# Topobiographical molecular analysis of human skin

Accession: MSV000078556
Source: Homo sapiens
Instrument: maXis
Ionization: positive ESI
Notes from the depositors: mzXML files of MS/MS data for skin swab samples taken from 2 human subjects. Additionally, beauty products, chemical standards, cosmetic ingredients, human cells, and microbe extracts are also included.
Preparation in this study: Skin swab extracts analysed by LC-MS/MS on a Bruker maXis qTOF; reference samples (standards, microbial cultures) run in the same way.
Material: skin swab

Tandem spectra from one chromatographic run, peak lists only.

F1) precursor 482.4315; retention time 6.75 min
TRACE [≤ 4 %]: 127.148, 151.096, 162.089, 199.129, 212.142, 265.165, 285.181, 297.957, 298.163, 315.294, 323.228, 337.096, 359.318, 384.232, 393.229
MINOR [4–15 %]: 134.086, 183.212, 195.121, 221.137, 239.150, 271.263, 284.179, 467.389
MAJOR [15–50 %]: 133.086, 177.113, 466.382
DOMINANT [> 50 %]: 283.175, 465.378

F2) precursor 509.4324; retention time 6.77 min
MINOR [4–15 %]: 109.064, 111.119, 114.138, 116.105, 125.134, 127.079, 127.151, 141.163, 161.124, 221.139, 227.233, 239.146, 265.159, 266.159, 271.264, 284.180, 309.184, 423.359, 485.817
MAJOR [15–50 %]: 134.087, 183.212, 283.174, 315.289, 328.203, 465.379
DOMINANT [> 50 %]: 133.085, 177.111, 327.202

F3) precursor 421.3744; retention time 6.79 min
MINOR [4–15 %]: 124.164, 127.148, 134.091, 135.118, 151.093, 157.129, 183.209, 220.086, 221.137, 227.234, 237.075, 238.249, 239.194, 240.152, 241.155, 266.172, 273.090, 311.832, 315.283, 318.191, 337.116, 362.277, 395.231, 407.338
MAJOR [15–50 %]: 177.112, 195.124
DOMINANT [> 50 %]: 133.087, 239.149

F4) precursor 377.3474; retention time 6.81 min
MINOR [4–15 %]: 89.059, 111.114, 129.088, 134.090, 137.094, 149.131, 151.098, 177.114, 183.209, 191.106, 196.127, 197.125, 250.191, 256.861, 261.982, 319.191, 333.307
MAJOR [15–50 %]: 133.085
DOMINANT [> 50 %]: 195.123

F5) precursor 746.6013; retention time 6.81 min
MINOR [4–15 %]: 118.095, 183.208, 193.054, 195.093, 211.153, 219.140, 237.927, 265.163, 333.176, 440.230, 453.333, 487.171, 487.202, 562.697, 625.741, 643.733, 706.987, 729.724, 743.467, 744.622
MAJOR [15–50 %]: 133.085, 177.112, 315.289, 353.216, 547.319, 730.538, 731.547
DOMINANT [> 50 %]: 729.540

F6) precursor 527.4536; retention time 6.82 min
TRACE [≤ 4 %]: 117.088, 132.028, 141.164, 166.924, 228.239, 272.269, 352.307, 359.321, 422.353, 484.271, 491.318
MINOR [4–15 %]: 127.151, 134.090, 183.210, 221.139, 239.144, 271.264, 283.182, 315.294, 385.189, 421.358, 511.414
MAJOR [15–50 %]: 133.085, 177.113, 327.201, 328.204, 510.411
DOMINANT [> 50 %]: 509.405

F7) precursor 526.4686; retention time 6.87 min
TRACE [≤ 4 %]: 89.060, 113.135, 117.090, 125.125, 135.118, 142.081, 183.210, 227.236, 283.269, 316.225, 329.203, 422.352, 465.377, 491.367
MINOR [4–15 %]: 133.086, 177.112, 221.138, 265.164, 271.263, 283.173, 309.189, 315.288, 316.297, 328.207, 511.416
MAJOR [15–50 %]: 510.407
DOMINANT [> 50 %]: 327.201, 509.404

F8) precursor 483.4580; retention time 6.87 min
TRACE [≤ 4 %]: 113.129, 134.089, 139.132, 183.211, 272.268, 281.155, 285.180, 315.286, 316.296, 329.153, 422.352, 444.100, 460.019, 465.805, 478.321
MINOR [4–15 %]: 133.086, 184.213, 195.125, 221.139, 239.148, 265.163, 271.260, 467.385
MAJOR [15–50 %]: 177.113, 284.178, 466.382
DOMINANT [> 50 %]: 283.175, 465.378

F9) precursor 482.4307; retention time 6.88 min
TRACE [≤ 4 %]: 127.146, 134.089, 141.123, 141.165, 184.213, 219.985, 227.236, 265.164, 271.261, 272.263, 285.176, 315.257, 315.289, 316.296, 437.298, 468.381
MINOR [4–15 %]: 178.115, 183.210, 195.123, 221.140, 239.147, 284.178, 467.386
MAJOR [15–50 %]: 133.086, 177.112, 466.382
DOMINANT [> 50 %]: 283.175, 465.379

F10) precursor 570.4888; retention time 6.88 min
TRACE [≤ 4 %]: 157.086, 179.119, 239.143, 240.155, 257.866, 259.125, 271.261, 284.166, 535.431, 554.137
MINOR [4–15 %]: 177.112, 183.213, 184.210, 221.137, 255.906, 265.164, 266.165, 283.174, 295.201, 309.188, 315.285, 327.202, 372.230, 465.377
MAJOR [15–50 %]: 133.085, 371.228, 554.437
DOMINANT [> 50 %]: 553.430

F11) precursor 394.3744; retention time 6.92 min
TRACE [≤ 4 %]: 89.060, 107.964, 108.078, 113.132, 127.145, 134.089, 141.184, 149.016, 152.101, 176.101, 178.116, 183.212, 197.132, 229.249, 264.873, 271.262, 302.120, 333.302, 376.687, 379.335
MINOR [4–15 %]: 107.070, 133.086, 151.097, 177.112, 196.128
MAJOR [15–50 %]: 378.329
DOMINANT [> 50 %]: 195.122, 377.326

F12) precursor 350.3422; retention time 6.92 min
MINOR [4–15 %]: 91.051, 97.103, 119.082, 134.085, 141.163, 175.074, 200.878, 277.907, 288.034, 323.278
MAJOR [15–50 %]: 133.086, 183.211, 333.300, 334.305
DOMINANT [> 50 %]: 151.096
